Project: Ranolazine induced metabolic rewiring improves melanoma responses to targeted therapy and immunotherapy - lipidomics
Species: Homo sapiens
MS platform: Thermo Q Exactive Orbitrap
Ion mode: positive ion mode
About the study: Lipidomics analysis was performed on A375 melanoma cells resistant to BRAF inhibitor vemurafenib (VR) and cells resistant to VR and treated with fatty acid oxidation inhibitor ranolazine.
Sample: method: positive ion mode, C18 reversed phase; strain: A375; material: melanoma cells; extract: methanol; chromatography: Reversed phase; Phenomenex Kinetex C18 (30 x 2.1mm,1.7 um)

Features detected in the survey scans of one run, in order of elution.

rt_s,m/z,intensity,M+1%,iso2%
23,148.0604,1.4e5,-,-
23,431.2174,1.4e5,-,-
23,208.9822,1.3e5,-,-
23,259.0213,9.0e4,-,-
23,159.0418,8.5e4,-,-
23,430.2217,6.8e4,-,-
23,279.1205,5.5e4,-,-
24,418.2180,1.8e5,-,-
24,459.2130,1.5e5,-,-
24,417.1642,1.3e5,-,-
24,359.3155,1.1e5,-,-
24,175.1190,1.0e5,-,-
24,261.1097,9.1e4,-,-
24,624.2370,6.5e4,-,-
24,331.2092,6.5e4,-,-
24,385.1840,4.5e4,-,-
25,262.9815,1.7e5,-,-
25,426.9876,1.1e5,-,-
25,285.2060,1.1e5,-,-
25,140.0683,6.0e4,-,-
25,168.1358,4.2e4,-,-
27,399.1908,1.1e5,-,-
27,251.1253,7.8e4,-,-
27,141.1080,4.7e4,-,-
27,348.0709,3.9e4,-,-
27,383.2052,3.5e4,-,-
27,367.2108,3.4e4,-,-
28,299.2217,1.2e5,-,-
28,335.1254,1.1e5,-,-
28,371.2415,4.0e4,-,-
28,181.1309,3.5e4,-,-
29,331.2847,1.4e5,-,-
29,377.1154,1.1e5,-,-
29,323.1467,7.5e4,-,-
29,222.0053,4.1e4,-,-
29,698.2557,4.0e4,-,-
29,379.1125,3.5e4,-,-
29,281.1367,3.5e4,-,-
29,365.1932,3.1e4,-,-
30,435.1686,1.7e5,31,29
